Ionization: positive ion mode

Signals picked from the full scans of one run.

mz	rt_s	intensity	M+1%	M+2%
470.465	967	6.1e1	-	-
186.986	967	5.7e1	-	-
368.311	967	5.7e1	-	-
678.701	967	5.6e1	-	-
663.469	967	5.4e1	-	-
486.511	967	3.3e1	-	-
519.465	968	9.9e1	-	-
577.550	968	8.4e1	-	-
313.239	968	6.5e1	-	-
617.593	968	4.3e1	-	-
284.915	968	4.3e1	-	-
717.576	968	3.5e1	-	-
514.532	968	3.5e1	-	-
834.607	968	3.1e1	-	-
549.513	968	1.0e2	-	-
561.519	968	8.8e1	-	-
495.463	968	8.8e1	-	-
543.457	968	8.7e1	-	-
451.399	968	7.9e1	-	-
599.512	968	7.5e1	-	-
501.416	968	7.2e1	-	-
747.575	968	5.2e1	-	-
456.454	968	4.8e1	-	-
243.889	968	4.6e1	-	-
686.554	968	4.3e1	-	-
628.550	969	1.1e2	-	-
399.316	969	8.0e1	-	-
513.411	969	7.1e1	-	-
555.563	969	6.0e1	-	-
415.305	969	5.6e1	-	-
661.639	969	3.5e1	-	-
577.394	969	3.5e1	-	-
665.674	969	3.4e1	-	-
556.451	969	1.0e2	-	-
616.474	969	9.1e1	-	-
512.522	969	9.0e1	-	-
479.429	969	7.7e1	-	-
593.587	969	6.6e1	-	-
670.591	969	6.4e1	-	-
650.655	969	6.3e1	-	-
533.381	969	6.1e1	-	-
393.320	969	5.5e1	-	-
569.594	969	5.1e1	-	-
690.707	969	3.1e1	-	-
341.285	969	2.9e1	-	-
184.989	970	1.1e2	-	-
466.425	970	1.0e2	-	-
535.504	970	1.0e2	-	-
391.295	970	9.5e1	-	-
648.646	970	9.1e1	-	-
518.470	970	9.0e1	-	-
481.446	970	8.1e1	-	-
676.678	970	6.3e1	-	-
425.381	970	6.2e1	-	-
596.502	970	5.7e1	-	-
631.494	970	5.3e1	-	-
471.372	970	5.1e1	-	-
359.240	970	3.3e1	-	-
112.089	970	3.0e1	-	-
491.433	970	8.6e1	-	-
505.448	970	8.1e1	-	-
354.300	970	5.9e1	-	-
367.313	970	5.7e1	-	-
474.388	970	4.9e1	-	-
619.441	970	4.6e1	-	-
412.389	970	4.5e1	-	-
423.359	971	1.0e2	-	-
551.536	971	9.3e1	-	-
533.483	971	8.4e1	-	-
581.583	971	8.3e1	-	-
380.332	971	8.0e1	-	-
463.401	971	7.8e1	-	-
660.646	971	7.6e1	-	-
595.598	971	6.6e1	-	-
409.357	971	5.8e1	-	-
471.363	971	5.6e1	-	-
664.683	971	5.6e1	-	-
397.348	971	5.4e1	-	-
486.388	971	5.0e1	-	-
708.511	971	3.6e1	-	-
760.592	971	3.4e1	-	-
573.475	971	1.1e2	-	-
577.547	971	8.7e1	-	-
449.380	971	7.5e1	-	-
559.494	971	7.3e1	-	-
607.597	971	6.3e1	-	-
273.166	971	5.6e1	-	-
568.584	972	1.1e2	53	-
437.377	972	8.6e1	-	-
610.623	972	8.2e1	-	-
453.407	972	8.2e1	-	-
617.492	972	6.6e1	-	-
644.612	972	6.5e1	-	-
672.533	972	6.2e1	-	-
609.608	972	5.2e1	-	-
460.381	972	4.8e1	-	-
383.329	972	3.4e1	-	-
370.341	972	3.2e1	-	-
745.599	972	3.1e1	-	-
686.196	972	3.1e1	-	-
